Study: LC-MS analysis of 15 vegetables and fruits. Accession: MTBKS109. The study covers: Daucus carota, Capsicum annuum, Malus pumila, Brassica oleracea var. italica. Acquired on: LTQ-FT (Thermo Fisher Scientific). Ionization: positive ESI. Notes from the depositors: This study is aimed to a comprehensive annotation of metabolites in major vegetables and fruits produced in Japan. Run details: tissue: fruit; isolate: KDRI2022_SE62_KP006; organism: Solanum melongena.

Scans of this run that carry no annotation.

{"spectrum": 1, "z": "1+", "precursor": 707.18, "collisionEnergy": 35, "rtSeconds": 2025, "data": [[689.20,999],[295.03,955],[699.25,797],[296.10,661],[514.65,599],[690.61,493],[515.39,463],[546.24,368],[527.38,355],[430.96,313],[491.19,258],[516.12,256],[481.33,227],[689.94,220],[602.71,213],[555.19,190],[496.61,184],[474.15,182],[487.71,181],[561.81,174],[534.07,167],[463.18,167],[653.35,165],[532.36,153],[472.78,153],[400.20,151],[636.01,150],[545.34,146]]}

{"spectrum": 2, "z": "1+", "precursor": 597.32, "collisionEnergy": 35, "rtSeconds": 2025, "data": [[413.17,999],[245.02,285],[353.13,70]]}

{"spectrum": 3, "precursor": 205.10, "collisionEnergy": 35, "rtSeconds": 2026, "data": [[187.98,999]]}

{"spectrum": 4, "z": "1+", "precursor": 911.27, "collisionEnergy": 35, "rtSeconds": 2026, "data": [[295.02,999],[514.98,462],[486.92,131],[514.28,72],[706.44,50],[894.30,48],[468.95,30],[313.13,29],[707.05,28],[893.56,28],[606.26,28],[892.68,27],[658.14,22],[497.09,21]]}

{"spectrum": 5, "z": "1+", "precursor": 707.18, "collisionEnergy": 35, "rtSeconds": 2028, "data": [[295.08,999],[514.82,987],[689.19,404],[487.13,259],[688.18,150],[486.26,101],[313.18,77],[468.59,73],[530.93,66],[697.68,57],[358.67,52],[532.23,47],[491.19,41],[658.28,39],[339.78,39],[544.82,39],[340.66,28],[299.27,27],[671.49,27],[596.84,26],[661.24,25],[625.27,25],[510.82,25],[269.24,25],[436.94,25],[617.17,25],[244.06,25],[611.25,24]]}

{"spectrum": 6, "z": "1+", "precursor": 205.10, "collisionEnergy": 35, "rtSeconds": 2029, "data": [[187.98,999]]}

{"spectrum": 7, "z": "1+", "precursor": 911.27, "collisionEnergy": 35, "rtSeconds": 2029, "data": [[295.08,999],[514.86,448],[486.99,161],[313.12,101],[688.95,38],[497.26,35],[468.82,34],[486.36,30],[707.01,28],[867.80,28]]}

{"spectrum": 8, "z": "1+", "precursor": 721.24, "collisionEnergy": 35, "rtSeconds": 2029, "data": [[205.05,999],[499.10,221],[516.87,190],[480.86,151],[462.96,95],[324.96,82],[558.18,57],[498.46,52],[354.97,48],[337.20,43],[711.55,40],[702.92,37],[516.26,37],[682.12,33],[559.22,32],[702.28,31],[667.15,31],[293.13,30],[706.48,27],[581.67,24],[705.63,24],[591.44,23],[703.56,23]]}

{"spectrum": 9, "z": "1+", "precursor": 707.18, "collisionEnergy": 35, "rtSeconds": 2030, "data": [[689.25,999],[690.22,899],[698.02,794],[515.13,708],[295.13,364],[487.56,333],[605.06,322],[516.14,298],[491.21,283],[654.53,265],[544.67,261],[691.30,249],[525.60,247],[626.77,238],[696.21,223],[296.05,207],[380.35,196],[670.84,182],[642.38,178],[611.22,173],[293.09,168],[698.89,161],[663.35,143],[267.14,142],[312.86,141],[635.28,136],[640.85,129],[700.45,125]]}

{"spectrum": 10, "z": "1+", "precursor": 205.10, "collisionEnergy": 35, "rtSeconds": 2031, "data": [[187.97,999]]}

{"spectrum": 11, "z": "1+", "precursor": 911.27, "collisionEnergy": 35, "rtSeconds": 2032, "data": [[295.04,999],[514.98,352],[486.88,115],[313.03,64],[514.33,62],[706.77,42],[689.04,40],[468.67,25],[266.98,21]]}

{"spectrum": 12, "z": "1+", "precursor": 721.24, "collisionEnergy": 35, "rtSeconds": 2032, "data": [[204.96,999],[499.01,488],[516.91,310],[480.91,130],[324.95,111],[703.19,90],[355.04,87],[463.02,84],[558.09,83],[702.30,55],[559.02,40],[293.01,37],[712.08,34],[435.00,31],[364.86,25],[711.27,24],[528.06,23],[336.37,22],[647.41,20]]}
